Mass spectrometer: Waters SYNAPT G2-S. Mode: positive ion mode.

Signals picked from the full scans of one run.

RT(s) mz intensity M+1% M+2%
54 100.076 1.9e3 - -
54 143.082 1.7e3 - -
54 197.092 1.7e3 - -
54 354.079 1.5e3 - -
54 178.049 1.1e3 - -
54 366.141 9.5e2 - -
54 237.124 6.1e2 - -
54 334.079 6.0e2 - -
54 350.181 5.8e2 - -
55 200.103 7.2e3 - -
55 262.038 6.6e3 - -
55 216.033 6.0e3 - -
55 343.162 3.7e3 - -
55 122.027 2.9e3 - -
55 180.102 2.8e3 - -
55 143.034 2.6e3 - -
55 347.157 2.2e3 - -
55 400.085 1.7e3 - -
55 226.108 1.7e3 - -
55 195.026 1.6e3 - -
55 305.044 1.6e3 - -
55 176.092 9.0e2 - -
55 287.035 8.9e2 - -
55 318.078 7.4e2 - -
55 230.047 6.1e2 - -
55 137.108 5.3e2 - -
56 212.104 3.5e3 - -
56 107.061 3.2e3 - -
56 416.155 2.1e3 26 -
56 329.146 1.9e3 - -
56 223.020 1.7e3 - -
56 134.082 1.3e3 - -
56 216.056 7.8e2 - -
56 488.177 6.7e2 - -
56 170.013 5.7e2 - -
57 229.118 4.7e3 - -
57 286.139 4.6e3 - -
57 269.112 4.2e3 - -
57 256.093 4.2e3 - -
57 187.108 3.6e3 - -
57 636.085 2.5e3 - -
57 169.097 2.3e3 - -
57 343.064 2.3e3 - -
57 227.139 2.1e3 - -
57 183.113 2.1e3 - -
57 158.081 2.1e3 - -
57 242.066 1.8e3 - -
57 287.082 1.8e3 - -
57 234.064 1.7e3 - -
57 259.075 1.6e3 - -
57 141.102 1.4e3 - -
57 162.077 1.3e3 - -
57 300.065 9.7e2 - -
57 330.118 5.4e2 - -
57 313.051 5.4e2 - -
57 247.129 5.1e2 - -
57 327.067 4.2e2 - -
58 421.084 5.7e3 - -
58 142.050 3.8e3 - -
58 208.063 3.0e3 - -
58 221.092 2.9e3 - -
58 361.035 2.8e3 - -
58 349.071 2.7e3 - -
58 289.090 2.6e3 - -
58 110.060 2.0e3 - -
58 228.086 2.0e3 - -
58 621.142 1.9e3 - -
58 163.061 1.8e3 - -
58 370.074 1.8e3 - -
58 605.168 1.5e3 - -
58 169.068 1.5e3 - -
58 483.086 1.3e3 - -
58 270.111 1.2e3 - -
58 243.044 9.6e2 - -
58 166.049 9.2e2 - -
58 176.072 6.2e2 - -
58 224.104 5.9e2 - -
58 163.086 5.4e2 - -
59 304.103 6.1e3 - -
59 128.071 6.0e3 - -
59 258.109 3.3e3 - -
59 226.119 2.8e3 - -
59 515.210 2.6e3 - -
59 185.042 2.4e3 - -
59 178.098 1.8e3 - -
59 196.097 1.8e3 - -
59 370.171 1.6e3 - -
59 516.220 1.1e3 - -
59 224.055 1.1e3 - -
59 610.200 9.0e2 - -
59 227.052 6.1e2 - -
59 284.073 4.9e2 - -
59 211.019 4.3e2 - -
60 291.105 5.4e3 - -
60 185.092 3.9e3 - -
60 198.075 3.1e3 - -
60 167.081 2.3e3 - -
60 149.072 1.8e3 - -
60 211.108 1.7e3 - -
60 309.166 1.1e3 - -
